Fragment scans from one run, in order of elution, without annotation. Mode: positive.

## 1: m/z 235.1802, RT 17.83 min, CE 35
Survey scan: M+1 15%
86.041 100
87.103 6

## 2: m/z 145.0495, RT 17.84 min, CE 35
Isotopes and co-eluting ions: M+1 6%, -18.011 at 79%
75.084 7
99.020 27
127.108 100

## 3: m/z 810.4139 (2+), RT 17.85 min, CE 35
666.080 23
680.049 83
681.091 19
722.621 22
723.555 6
727.832 5
736.287 100
736.910 68
737.605 30
787.875 16
788.582 16
793.105 10
794.015 4
801.775 19
994.267 6
1065.422 11
1066.450 8
1164.538 35
1165.522 19
1166.541 7
1221.518 13
1222.591 9

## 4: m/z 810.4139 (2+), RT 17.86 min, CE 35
665.887 12
666.549 10
680.057 78
681.061 18
722.654 21
723.513 5
727.726 5
736.361 93
737.167 100
787.836 13
788.477 16
792.850 5
793.646 9
801.951 51
994.422 6
1065.432 13
1066.449 7
1164.503 31
1165.581 23
1166.587 6
1221.534 12
1222.562 9

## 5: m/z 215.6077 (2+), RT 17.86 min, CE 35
95.098 5
108.976 12
136.122 5
156.186 10
164.848 11
169.237 6
173.046 4
178.964 18
182.028 14
187.627 100
196.362 5
197.027 34
207.208 33
232.007 5
249.100 14
319.095 15
357.186 20
413.165 20
414.193 4

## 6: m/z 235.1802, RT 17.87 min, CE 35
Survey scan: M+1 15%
86.083 100
87.117 46
166.111 29

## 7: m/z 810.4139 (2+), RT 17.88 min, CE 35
666.056 13
680.095 47
681.068 9
722.343 8
722.947 4
736.546 100
737.392 17
738.140 6
788.062 16
789.097 5
793.074 5
801.707 13
994.447 4
1065.417 9
1164.424 19
1165.455 10
1166.416 4
1221.519 7
1222.528 5

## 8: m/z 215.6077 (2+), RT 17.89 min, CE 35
95.096 6
108.996 9
136.073 4
156.113 10
164.881 10
169.053 5
173.089 5
179.012 17
182.103 15
187.635 100
196.992 48
198.083 5
207.200 32
232.017 5
249.132 16
319.165 14
357.138 19
413.194 21
414.276 5

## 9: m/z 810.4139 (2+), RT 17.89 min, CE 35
666.076 13
680.069 40
680.979 15
722.644 10
723.530 5
728.007 6
736.586 100
737.534 22
788.095 15
789.072 5
793.131 4
801.874 27
802.634 5
1065.424 8
1164.471 19
1165.487 11
1221.573 9
1222.575 4

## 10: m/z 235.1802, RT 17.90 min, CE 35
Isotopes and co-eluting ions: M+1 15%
86.054 100
87.056 51
166.041 39

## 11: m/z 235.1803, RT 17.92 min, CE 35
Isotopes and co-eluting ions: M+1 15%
86.045 100
87.116 4

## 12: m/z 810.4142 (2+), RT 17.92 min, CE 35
665.755 5
666.557 8
680.043 53
681.042 12
722.398 6
723.021 9
736.592 100
737.600 16
787.784 8
788.566 12
793.678 4
802.124 28
1065.341 8
1066.514 4
1164.421 19
1165.502 11
1166.491 5
1221.468 9
1222.528 5

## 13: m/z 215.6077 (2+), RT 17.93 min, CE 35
95.093 5
109.070 10
131.065 4
156.061 8
164.800 8
169.132 12
171.118 6
179.059 17
182.103 13
187.495 78
192.773 4
196.992 100
198.103 5
207.102 28
249.147 18
319.108 17
357.229 17
413.104 26

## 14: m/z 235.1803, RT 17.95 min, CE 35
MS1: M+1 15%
86.078 100
87.095 5

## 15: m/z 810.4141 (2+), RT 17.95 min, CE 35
666.068 12
679.787 28
680.552 31
722.727 12
736.591 100
737.553 22
787.801 7
788.567 10
793.393 6
801.763 24
802.420 7
1065.469 8
1066.473 4
1164.475 19
1165.514 12
1221.487 8
1222.527 6

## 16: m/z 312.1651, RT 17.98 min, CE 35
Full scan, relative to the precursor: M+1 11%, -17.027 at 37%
162.889 7
293.295 4
294.167 12
294.850 100

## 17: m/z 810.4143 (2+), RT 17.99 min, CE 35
665.807 11
666.535 14
679.878 48
680.657 52
722.366 11
722.988 9
727.717 6
736.360 98
737.109 100
787.857 15
788.604 17
793.260 7
794.092 6
801.921 50
994.309 7
1065.424 12
1066.477 8
1164.454 30
1165.553 19
1166.498 7
1221.472 11
1222.513 9

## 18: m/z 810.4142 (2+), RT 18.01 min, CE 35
665.858 10
666.551 14
680.048 82
680.885 9
681.510 6
722.574 16
723.516 6
736.326 89
737.040 100
738.121 6
787.830 11
788.621 16
793.546 8
801.751 25
994.465 6
1065.437 13
1066.497 6
1164.429 28
1165.490 18
1166.569 6
1221.521 11
1222.458 5

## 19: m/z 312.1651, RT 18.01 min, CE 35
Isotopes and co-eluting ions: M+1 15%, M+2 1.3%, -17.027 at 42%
163.075 5
294.078 18
294.848 100

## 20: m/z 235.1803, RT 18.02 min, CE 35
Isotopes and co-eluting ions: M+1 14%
86.049 100
87.043 6

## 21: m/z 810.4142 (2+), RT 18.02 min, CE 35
665.839 7
666.502 13
680.156 61
680.976 15
722.339 6
723.053 14
736.317 37
736.969 100
788.238 16
789.078 6
793.263 6
801.802 32
802.477 41
994.330 5
1065.425 10
1066.508 6
1164.435 19
1165.487 24
1166.617 5
1221.462 8
1222.526 10
1223.509 4

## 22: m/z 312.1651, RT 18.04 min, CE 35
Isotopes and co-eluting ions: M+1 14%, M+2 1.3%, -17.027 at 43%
162.884 8
165.056 5
266.190 12
271.239 4
284.051 6
294.244 36
294.939 100

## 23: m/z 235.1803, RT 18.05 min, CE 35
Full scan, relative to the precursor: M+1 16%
86.033 100
87.068 7

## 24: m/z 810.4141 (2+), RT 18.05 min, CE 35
665.820 7
666.522 11
679.784 19
680.479 46
722.702 13
736.703 100
737.549 24
787.813 5
788.467 10
789.122 5
793.998 5
801.757 29
802.533 36
1065.408 7
1066.462 7
1164.511 19
1165.529 17
1166.466 5
1221.443 6
1222.532 8

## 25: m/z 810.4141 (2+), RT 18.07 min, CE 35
666.073 14
679.506 5
680.197 62
681.518 6
722.344 9
723.138 9
727.638 5
736.576 100
737.498 26
787.991 15
788.705 5
793.449 5
794.165 5
802.030 18
994.448 6
1065.427 11
1066.521 6
1164.562 20
1165.533 13
1166.511 5
1221.523 11
1222.478 5

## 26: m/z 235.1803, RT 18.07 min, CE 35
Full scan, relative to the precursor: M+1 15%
86.047 100
87.022 5
166.066 5

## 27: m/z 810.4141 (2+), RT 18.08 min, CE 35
666.108 12
679.811 26
680.619 33
722.644 12
736.569 100
737.543 22
787.846 8
788.498 9
789.162 4
793.620 5
801.821 23
802.517 7
1065.455 8
1066.502 4
1164.498 17
1165.572 11
1166.517 5
1221.480 8
1222.584 6

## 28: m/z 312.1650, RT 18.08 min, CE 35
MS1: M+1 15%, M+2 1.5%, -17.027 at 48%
162.895 6
165.097 25
204.057 6
246.097 14
248.067 7
266.143 50
270.040 10
271.309 22
283.972 36
288.985 5
294.188 27
294.884 100

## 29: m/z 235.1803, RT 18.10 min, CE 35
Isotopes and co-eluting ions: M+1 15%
86.043 100

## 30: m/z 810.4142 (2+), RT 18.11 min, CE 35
665.850 11
666.597 14
680.080 78
681.046 18
722.636 21
723.572 7
727.794 6
736.335 100
736.950 66
737.578 31
787.819 14
788.518 16
793.100 7
801.799 42
802.563 11
994.408 7
1065.376 13
1066.425 7
1164.489 28
1165.515 21
1221.492 12
1222.550 10

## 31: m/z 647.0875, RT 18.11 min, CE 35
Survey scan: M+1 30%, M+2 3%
293.069 100
337.004 6
445.023 14
477.106 12
628.998 4

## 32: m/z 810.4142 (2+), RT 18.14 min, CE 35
666.089 19
680.020 80
681.170 19
722.653 22
723.641 7
727.899 8
736.346 100
736.960 71
737.570 30
788.114 30
793.208 9
794.109 7
801.346 6
801.978 45
994.370 7
1065.489 13
1066.453 8
1164.412 33
1165.509 19
1166.555 7
1221.460 13
1222.547 7

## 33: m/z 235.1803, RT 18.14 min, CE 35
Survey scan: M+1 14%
86.068 100
87.056 6

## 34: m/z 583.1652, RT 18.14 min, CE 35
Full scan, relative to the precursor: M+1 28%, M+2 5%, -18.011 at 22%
445.175 4
529.082 10
547.033 58
565.062 100

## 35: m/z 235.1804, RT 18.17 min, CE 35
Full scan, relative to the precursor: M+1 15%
86.018 100
166.090 5

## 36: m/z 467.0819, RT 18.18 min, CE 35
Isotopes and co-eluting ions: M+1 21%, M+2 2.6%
153.106 85
171.083 5
233.149 5
237.093 8
261.066 11
278.902 9
297.050 41
449.071 100

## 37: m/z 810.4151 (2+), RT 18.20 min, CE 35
666.086 18
680.039 75
681.101 17
722.395 11
723.147 12
727.755 7
736.389 100
737.035 80
737.964 7
787.917 15
788.542 12
793.150 9
794.020 6
801.747 20
994.430 6
1065.467 13
1066.487 7
1164.515 26
1165.472 17
1166.476 7
1221.478 11
1222.553 8

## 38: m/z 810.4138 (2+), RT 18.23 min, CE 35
665.844 7
666.688 7
680.204 58
722.592 15
727.897 6
736.526 100
737.539 24
787.855 10
788.555 9
792.963 4
793.863 5
801.419 6
802.161 12
1065.499 9
1066.479 4
1164.484 21
1165.486 13
1166.497 5
1221.561 10
1222.655 6

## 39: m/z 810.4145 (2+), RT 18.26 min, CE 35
308.269 5
665.835 13
666.489 13
680.093 93
722.421 15
723.068 9
727.698 5
736.335 100
737.038 69
787.795 14
788.529 13
793.291 9
801.565 19
802.210 52
994.352 6
1065.391 13
1066.421 8
1164.484 28
1165.478 18
1221.487 14
1222.539 6

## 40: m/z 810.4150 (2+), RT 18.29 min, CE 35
665.815 12
666.523 9
679.873 37
680.530 22
722.620 14
736.559 100
737.459 6
787.812 11
788.603 8
801.958 45
994.422 4
1065.446 9
1066.412 4
1164.491 19
1165.499 11
1221.548 9
1222.530 5

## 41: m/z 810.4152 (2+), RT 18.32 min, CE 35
666.135 17
679.869 41
680.520 27
722.611 14
736.560 100
737.449 10
787.784 7
788.494 9
793.570 6
801.427 7
802.071 38
1065.444 10
1066.465 5
1164.440 22
1165.504 13
1221.528 9
1222.505 7

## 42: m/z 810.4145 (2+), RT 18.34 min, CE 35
308.292 6
666.115 27
679.838 66
680.499 43
722.578 22
727.830 6
736.340 100
737.032 81
788.126 26
788.942 5
793.652 6
801.942 71
994.312 7
995.346 4
1065.422 13
1066.406 9
1164.417 33
1165.461 21
1221.543 13
1222.650 8

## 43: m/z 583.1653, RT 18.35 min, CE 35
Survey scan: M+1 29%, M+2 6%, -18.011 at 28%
463.020 4
529.157 6
547.012 55
565.043 100

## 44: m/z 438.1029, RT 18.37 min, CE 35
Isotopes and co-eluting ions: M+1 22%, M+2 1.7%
250.077 14
268.095 100
419.998 8

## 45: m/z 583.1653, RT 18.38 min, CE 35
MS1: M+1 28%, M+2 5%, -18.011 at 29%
445.069 4
463.003 4
529.152 6
547.046 53
565.053 100

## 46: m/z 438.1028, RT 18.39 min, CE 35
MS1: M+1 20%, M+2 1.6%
250.079 13
268.074 100
420.066 8

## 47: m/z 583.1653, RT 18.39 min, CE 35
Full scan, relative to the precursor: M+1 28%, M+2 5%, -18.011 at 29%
547.092 44
548.138 4
565.071 100
566.079 8

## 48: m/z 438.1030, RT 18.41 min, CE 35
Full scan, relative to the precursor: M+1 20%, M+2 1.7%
250.075 12
268.133 100
420.084 7

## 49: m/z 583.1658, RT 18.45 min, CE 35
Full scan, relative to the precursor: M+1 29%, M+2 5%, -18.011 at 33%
445.023 4
529.051 6
547.084 54
565.077 100

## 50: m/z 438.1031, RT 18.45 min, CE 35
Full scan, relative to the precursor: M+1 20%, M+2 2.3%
250.045 12
268.065 100
420.014 7

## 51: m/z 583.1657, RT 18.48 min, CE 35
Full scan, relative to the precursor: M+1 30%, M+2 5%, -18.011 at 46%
445.262 5
529.013 10
547.045 63
565.005 100

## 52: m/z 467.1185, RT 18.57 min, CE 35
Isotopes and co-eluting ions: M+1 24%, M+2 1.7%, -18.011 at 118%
431.076 15
449.060 100

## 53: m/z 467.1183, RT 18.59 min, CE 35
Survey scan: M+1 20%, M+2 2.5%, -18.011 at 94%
431.113 17
449.056 100

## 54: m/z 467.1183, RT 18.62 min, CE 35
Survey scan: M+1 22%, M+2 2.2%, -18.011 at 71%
431.126 15
449.114 100

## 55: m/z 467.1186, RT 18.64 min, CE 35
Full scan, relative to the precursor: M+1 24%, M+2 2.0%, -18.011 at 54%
431.126 15
449.082 100

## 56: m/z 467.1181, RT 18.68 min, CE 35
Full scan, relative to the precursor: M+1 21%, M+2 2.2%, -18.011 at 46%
431.137 16
449.089 100

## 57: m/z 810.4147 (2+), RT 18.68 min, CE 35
665.795 8
666.404 9
680.048 56
681.028 7
722.624 14
736.563 100
737.493 9
788.151 15
793.662 5
801.850 33
802.488 10
994.413 4
1065.403 10
1066.468 5
1164.507 20
1165.523 11
1221.536 8
1222.522 6

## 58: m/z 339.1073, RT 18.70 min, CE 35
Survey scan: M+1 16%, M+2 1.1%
120.027 6
148.076 13
165.070 13
207.098 17
253.306 7
262.225 7
266.332 7
279.094 10
292.120 6
293.096 17
294.123 8
297.097 15
299.196 16
302.255 7
303.342 8
317.097 16
318.962 13
320.081 13
321.130 100
322.286 34
329.063 16
329.783 9

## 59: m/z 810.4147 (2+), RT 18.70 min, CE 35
666.171 11
680.041 54
681.064 13
722.665 11
736.583 100
737.610 16
787.828 10
788.583 7
793.583 7
801.770 11
994.444 4
1065.401 7
1066.456 4
1164.515 18
1165.529 10
1166.503 4
1221.513 8
1222.581 6

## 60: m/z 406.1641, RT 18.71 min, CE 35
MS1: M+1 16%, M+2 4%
209.075 5
259.128 100
260.161 9
276.986 9
388.095 14

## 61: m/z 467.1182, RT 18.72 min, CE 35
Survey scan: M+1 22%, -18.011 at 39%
431.131 15
449.107 100

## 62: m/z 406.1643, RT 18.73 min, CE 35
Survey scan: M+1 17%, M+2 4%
209.126 5
259.136 100
260.124 9
276.952 9
388.074 14

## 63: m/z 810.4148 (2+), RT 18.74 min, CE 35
665.836 12
666.605 14
679.901 58
680.639 51
722.617 25
727.691 7
736.338 100
736.953 71
737.574 28
788.053 28
788.995 8
793.311 10
801.424 7
802.033 17
994.391 8
1065.431 13
1066.389 8
1164.427 31
1165.495 20
1166.546 6
1221.551 13
1222.573 10

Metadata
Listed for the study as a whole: Jatropha curcas, blank sample
MS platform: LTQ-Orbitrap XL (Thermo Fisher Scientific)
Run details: dev stage: stage 2; tissue: fruit; organism: Jatropha curcas; isolate: KDRI2022_SE15_JC0002
Dataset: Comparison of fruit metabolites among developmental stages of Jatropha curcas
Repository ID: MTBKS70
